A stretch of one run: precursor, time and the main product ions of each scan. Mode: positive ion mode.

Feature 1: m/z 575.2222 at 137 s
tall (above 40% of base peak): 365.134	337.105	366.132	261.113
medium (10-40%): 399.070	265.128	287.098	338.116	161.998	360.066	371.090	184.035	263.094	507.998	391.041	500.582	160.992	231.053	339.106	401.122	230.884	335.083

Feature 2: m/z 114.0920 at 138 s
tall (above 40% of base peak): 114.091
short (below 10%): 112.029

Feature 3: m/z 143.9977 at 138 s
tall (above 40% of base peak): 84.961	102.968	104.035	117.986	113.062	97.103	122.020	127.038	121.973	111.038	125.990	132.984
medium (10-40%): 126.105	102.013	131.961	121.000	103.048	104.005

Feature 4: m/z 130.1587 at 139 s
tall (above 40% of base peak): 130.157
medium (10-40%): 119.035	88.024	88.952
short (below 10%): 84.960	118.042	121.866

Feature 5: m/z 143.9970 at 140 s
tall (above 40% of base peak): 84.960	125.986	130.079	79.052	107.089	135.060	143.996	127.071	108.859	125.100	120.020	122.019	140.983
medium (10-40%): 115.082
short (below 10%): 134.038

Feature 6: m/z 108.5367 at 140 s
tall (above 40% of base peak): 106.037	97.027	96.011	87.005	88.024
medium (10-40%): 97.989	99.053

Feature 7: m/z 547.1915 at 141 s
tall (above 40% of base peak): 337.105
medium (10-40%): 338.107	376.012	247.084	322.228	179.111	172.098	310.141	512.984	523.940	513.732	483.135	179.005	265.046	365.143	233.085	257.082	507.308	478.958	526.067	291.084	488.025

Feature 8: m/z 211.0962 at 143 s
tall (above 40% of base peak): 149.059	105.034
medium (10-40%): 184.092	175.106	117.003	169.050	193.043	197.011	209.096	130.085	150.061	151.035	178.954	199.068	133.064	118.063	97.989	127.004	203.040	143.994	164.041	186.984

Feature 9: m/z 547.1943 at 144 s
tall (above 40% of base peak): 337.106	338.106
medium (10-40%): 233.079	303.136	287.075	293.044	354.017	369.785	373.072	544.568	365.139	499.226	263.049	202.140	245.068	246.995	277.091	381.169	130.085	309.126	215.060	337.157

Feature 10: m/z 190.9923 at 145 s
tall (above 40% of base peak): 87.046	167.979	130.086	105.979	168.020	132.008	176.051
medium (10-40%): 150.967	161.063	107.957	172.093	143.006	105.034	153.018	169.045	127.087	139.983	126.948	148.968	121.971	155.106	122.017

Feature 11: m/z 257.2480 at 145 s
tall (above 40% of base peak): 257.247	163.074	139.972	100.088	155.020	255.164	120.904	189.092	217.965
medium (10-40%): 121.068	179.039	211.029	241.057	233.074	239.150	200.079	226.088	231.132	105.031	130.067	161.098	217.930

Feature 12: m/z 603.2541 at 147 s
tall (above 40% of base peak): 365.136	261.117	366.139
medium (10-40%): 377.173	482.563	479.832	451.038	168.048	524.814	219.064	262.122	497.118	441.065	290.819	349.004	163.073	564.172	494.153	497.189	259.088	355.137	409.041

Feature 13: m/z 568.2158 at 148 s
tall (above 40% of base peak): 337.107	254.099	365.137	365.197
medium (10-40%): 338.111	172.095	251.122	223.138	252.127	131.001	511.585	227.108	424.656	234.091	225.108	384.054	306.107	171.030	268.902	295.046	536.106	337.669

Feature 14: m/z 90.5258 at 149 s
tall (above 40% of base peak): 88.023	79.018
medium (10-40%): 87.504	90.526
short (below 10%): 88.444	79.516	87.473

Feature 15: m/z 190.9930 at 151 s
tall (above 40% of base peak): 167.976	130.086
medium (10-40%): 143.997	114.107	132.906	166.983	149.973	152.058	189.138	84.957	139.984	149.051	158.102	174.924	125.984	138.984	126.948	168.971	95.082	168.017	154.973	173.968

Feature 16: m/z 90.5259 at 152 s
tall (above 40% of base peak): 79.015	88.023
short (below 10%): 88.039

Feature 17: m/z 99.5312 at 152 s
tall (above 40% of base peak): 97.029	98.015	89.038	88.027	78.002
medium (10-40%): 79.018

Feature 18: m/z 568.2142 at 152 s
tall (above 40% of base peak): 337.106	254.097
medium (10-40%): 172.097	365.141	251.127	514.977	282.108	193.066	339.044	256.130	215.775	206.985	435.953	398.122	542.130	163.078	301.028	400.128	187.109	231.051	378.426	424.104

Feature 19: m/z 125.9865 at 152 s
tall (above 40% of base peak): 107.085	84.959	108.044

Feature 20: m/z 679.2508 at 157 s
tall (above 40% of base peak): 365.136	337.105
medium (10-40%): 366.138	338.105
short (below 10%): 339.105	367.133	609.102	474.058	337.187	366.275	443.059	622.978	348.117	388.936	624.537	243.095	400.135	106.038	350.022	476.511	361.006	343.665

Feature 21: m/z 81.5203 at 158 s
tall (above 40% of base peak): 79.016
medium (10-40%): 79.211

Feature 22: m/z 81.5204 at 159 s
tall (above 40% of base peak): 79.019

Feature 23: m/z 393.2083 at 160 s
tall (above 40% of base peak): 393.210
medium (10-40%): 311.161
short (below 10%): 338.685	307.039	351.654	332.918	221.975	150.984	212.085	337.998	262.911	305.067	331.212	211.156	149.024	247.918	310.025	197.045	345.074	185.008	195.126	261.115

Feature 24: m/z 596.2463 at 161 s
tall (above 40% of base peak): 365.135	281.136
medium (10-40%): 366.139	365.185	283.148	337.114	235.094	423.032	254.098	229.045	283.112	401.123	353.124	451.895	172.103	478.101	214.035	507.604	362.186	540.068	292.157	478.266

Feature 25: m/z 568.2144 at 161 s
tall (above 40% of base peak): 337.105
medium (10-40%): 254.098	365.137	181.052	160.985	388.991	172.096	365.223	285.084	560.763	251.139	471.179	491.263
short (below 10%): 305.053	180.004	185.121	269.143	225.111	502.952	256.105	264.958	289.976

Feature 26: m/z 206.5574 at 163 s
tall (above 40% of base peak): 105.032	195.049
medium (10-40%): 141.978	150.969	161.096	149.982	187.003	186.061	186.094	125.988	172.106	204.058	179.010	111.011	99.078	178.104	143.997	97.987	164.141	125.071	153.895	160.992

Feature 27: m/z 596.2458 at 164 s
tall (above 40% of base peak): 365.133
medium (10-40%): 281.139	366.138	337.102	254.101	425.108	129.108	255.100	417.079	320.332	527.555	468.133	330.055	285.121	469.429	367.146	252.121	405.090	508.738	508.245	283.117	401.266

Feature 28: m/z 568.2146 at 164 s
tall (above 40% of base peak): 337.105	254.101
medium (10-40%): 338.107	172.097	365.133	337.152	194.080	520.637	520.015	388.987	341.145	423.519
short (below 10%): 335.157	246.087	284.055	240.070	385.201	390.102	442.683	286.092	351.005	433.938

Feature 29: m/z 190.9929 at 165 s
tall (above 40% of base peak): 167.976	149.969	131.094	168.981
medium (10-40%): 148.096	180.976	172.056	180.081	105.033	144.962	149.072	190.990	119.003	149.031	114.973	87.050	130.092	173.018	126.946	174.115	179.975	131.961

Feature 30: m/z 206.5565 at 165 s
tall (above 40% of base peak): 105.035	197.017	195.051
medium (10-40%): 183.060	166.129	106.035	158.933	125.958	185.062	203.122	181.070	109.025	149.089	186.137	125.988	183.981	164.970	178.994	149.053
short (below 10%): 184.000

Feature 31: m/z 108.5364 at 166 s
tall (above 40% of base peak): 87.003	106.036	97.991	97.029	91.020	86.054

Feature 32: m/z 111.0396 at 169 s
tall (above 40% of base peak): 97.028
medium (10-40%): 109.035	99.012	79.018	97.011	91.024	108.019	88.020
short (below 10%): 90.894

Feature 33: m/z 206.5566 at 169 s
tall (above 40% of base peak): 195.048	105.038	197.006	151.151	185.054	204.058	163.026	199.096	192.177	160.989
medium (10-40%): 98.987	194.106	192.042	125.987	161.015	197.070	196.050	165.000	95.051	99.047	175.085	181.981

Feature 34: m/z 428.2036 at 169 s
tall (above 40% of base peak): 428.198	184.077	129.877	125.098
medium (10-40%): 226.962	214.921	127.078	355.104	288.107	384.690	212.036	133.087	104.105	287.156	401.135	105.115	259.005	327.956	362.008	387.147	249.065	254.047

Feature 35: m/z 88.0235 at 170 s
tall (above 40% of base peak): 88.023
short (below 10%): 78.426

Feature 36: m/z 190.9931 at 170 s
tall (above 40% of base peak): 130.086	167.977
medium (10-40%): 189.067	156.964	157.089	170.078	127.949	176.070	91.053	169.979	105.976	162.008	165.021	175.103	125.969	133.103	148.952	149.964	179.045	131.096	155.114	87.044

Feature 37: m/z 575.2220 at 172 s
tall (above 40% of base peak): 365.136	337.104	261.114
medium (10-40%): 233.072	366.143	338.098	431.159	466.040	410.720	523.162	240.089	350.147	196.116	212.117	155.034	418.245	274.094	305.133	455.177	470.912	271.100	439.222

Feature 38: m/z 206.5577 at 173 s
tall (above 40% of base peak): 105.032	125.987	123.078	204.054	187.096	196.097	149.058	106.034	172.106	137.096	160.987
medium (10-40%): 141.976	153.085	179.000	189.122	166.960	147.028	186.914	181.000	195.051	146.080

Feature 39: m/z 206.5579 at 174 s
tall (above 40% of base peak): 144.004	184.046	141.978	204.052	194.128	195.054	185.045	184.964	171.106	84.956	105.034	174.982	178.993	88.052	185.081	125.989	135.974	202.887	197.036	189.127	196.147	123.078

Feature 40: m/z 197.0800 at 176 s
tall (above 40% of base peak): 128.019	154.977	120.046	153.031	187.136	125.058	194.086	175.969	175.024	147.084	84.960	105.038	151.074
medium (10-40%): 125.095	146.020	179.106	180.944	156.969	181.048	173.114	177.911	153.129

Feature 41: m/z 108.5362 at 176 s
tall (above 40% of base peak): 97.031	86.006	87.005	96.009	106.034	84.934

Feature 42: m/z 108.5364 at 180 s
tall (above 40% of base peak): 97.991	101.029	88.022	87.008	97.023
medium (10-40%): 107.002	106.034

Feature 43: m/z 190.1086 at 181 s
tall (above 40% of base peak): 167.977	87.041	130.086
medium (10-40%): 190.108	184.127	126.040	143.992	157.061	149.964	107.052	166.054	166.980	97.959	168.993	173.114	136.898	139.987	179.066	140.979	121.969	154.963	97.101

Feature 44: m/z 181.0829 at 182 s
tall (above 40% of base peak): 181.080	97.968	178.067	151.070	139.972
medium (10-40%): 140.047	105.031	149.025	143.935	167.050	121.066	158.042	141.955	156.138	99.045	162.956	159.970	119.085	145.984	173.051	134.098
short (below 10%): 169.081

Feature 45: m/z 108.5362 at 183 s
tall (above 40% of base peak): 87.005	97.027	96.009
medium (10-40%): 88.020
short (below 10%): 89.109

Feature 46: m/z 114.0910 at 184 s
tall (above 40% of base peak): 114.092
medium (10-40%): 112.027

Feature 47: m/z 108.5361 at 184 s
tall (above 40% of base peak): 97.030	106.036	87.003	79.015	86.007

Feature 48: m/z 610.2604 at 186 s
tall (above 40% of base peak): 365.134	267.155	366.139	367.145
medium (10-40%): 293.133	172.097	608.386	365.175	608.489	591.359	518.488	351.147	529.918	571.515	177.116	366.192	497.589	455.707	263.088	269.180	599.347	267.196

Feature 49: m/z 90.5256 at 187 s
tall (above 40% of base peak): 88.024	79.018	87.502	90.524
medium (10-40%): 87.003

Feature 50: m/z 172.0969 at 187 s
tall (above 40% of base peak): 172.099	150.013
medium (10-40%): 109.100	169.055	132.005	164.016	151.070	88.041	142.057	150.038	158.012	108.961	137.098	170.078	101.059	135.085	141.039	87.053	97.987	116.963	144.000	118.983

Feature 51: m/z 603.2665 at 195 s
tall (above 40% of base peak): 415.164	227.059
medium (10-40%): 245.068	416.164	263.079	209.048
short (below 10%): 417.169	569.206	365.131	433.174	246.076	228.058	210.055	417.111	179.038

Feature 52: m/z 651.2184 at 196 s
tall (above 40% of base peak): 337.104
medium (10-40%): 338.108	465.184	227.061	307.150	366.143	245.067	308.152
short (below 10%): 310.172	309.168	466.193	339.120	648.842	297.798	211.992	156.061	184.076	467.208	605.290	289.096	381.173	455.194

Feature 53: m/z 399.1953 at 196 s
tall (above 40% of base peak): 211.094
medium (10-40%): 381.167	229.089
short (below 10%): 212.095	248.098	263.083	165.026	233.098	267.056	289.130	190.790	220.089	241.035	397.245	101.075	189.119	256.111	275.211	337.153	163.073	193.069	359.210

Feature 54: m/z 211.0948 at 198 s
tall (above 40% of base peak): 211.094
medium (10-40%): 149.060
short (below 10%): 105.033	157.081	175.148	130.084	209.065	195.126	101.095	180.041	189.108	200.104	159.078	125.067	135.118	170.062	127.843	150.060	116.001	181.067	181.916	99.044

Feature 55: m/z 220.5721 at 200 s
tall (above 40% of base peak): 105.029	161.003	208.102	209.064	206.088	209.090	173.049	207.039	183.057	202.049	134.939	178.991	197.017	177.092	191.021	198.967	202.089	97.991	183.095	169.063	196.047
medium (10-40%): 206.048

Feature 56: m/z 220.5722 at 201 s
tall (above 40% of base peak): 163.070	105.032	134.942	203.077	209.067	123.118	161.113	195.082	197.011	210.063	202.878	196.989	141.094	125.093	180.022	148.995	165.087	178.999	176.992	203.040
medium (10-40%): 162.009	166.005

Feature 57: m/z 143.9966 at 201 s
tall (above 40% of base peak): 104.010	84.958	122.017	141.054	125.097
medium (10-40%): 132.043	143.999	97.987	84.978	131.957	95.049	130.017	88.000	115.056	125.960	133.983	125.986	121.971	125.060	134.015

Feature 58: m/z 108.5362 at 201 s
tall (above 40% of base peak): 98.512	97.027	95.032
medium (10-40%): 86.519	108.533	97.529	89.507
short (below 10%): 97.991	106.421

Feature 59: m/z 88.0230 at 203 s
tall (above 40% of base peak): 79.024	88.022

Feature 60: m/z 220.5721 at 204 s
tall (above 40% of base peak): 181.038	197.012	190.135	215.939	160.991	179.002	139.112	209.063	160.113	187.052	105.035
medium (10-40%): 198.014	98.975	204.968	215.025	162.979	200.003
short (below 10%): 176.099

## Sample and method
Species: Homo sapiens
Mass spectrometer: maXis (Bruker Daltonics maXis series)
Preparation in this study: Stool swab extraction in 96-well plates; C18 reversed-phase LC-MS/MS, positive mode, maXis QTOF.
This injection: material: human stool
Data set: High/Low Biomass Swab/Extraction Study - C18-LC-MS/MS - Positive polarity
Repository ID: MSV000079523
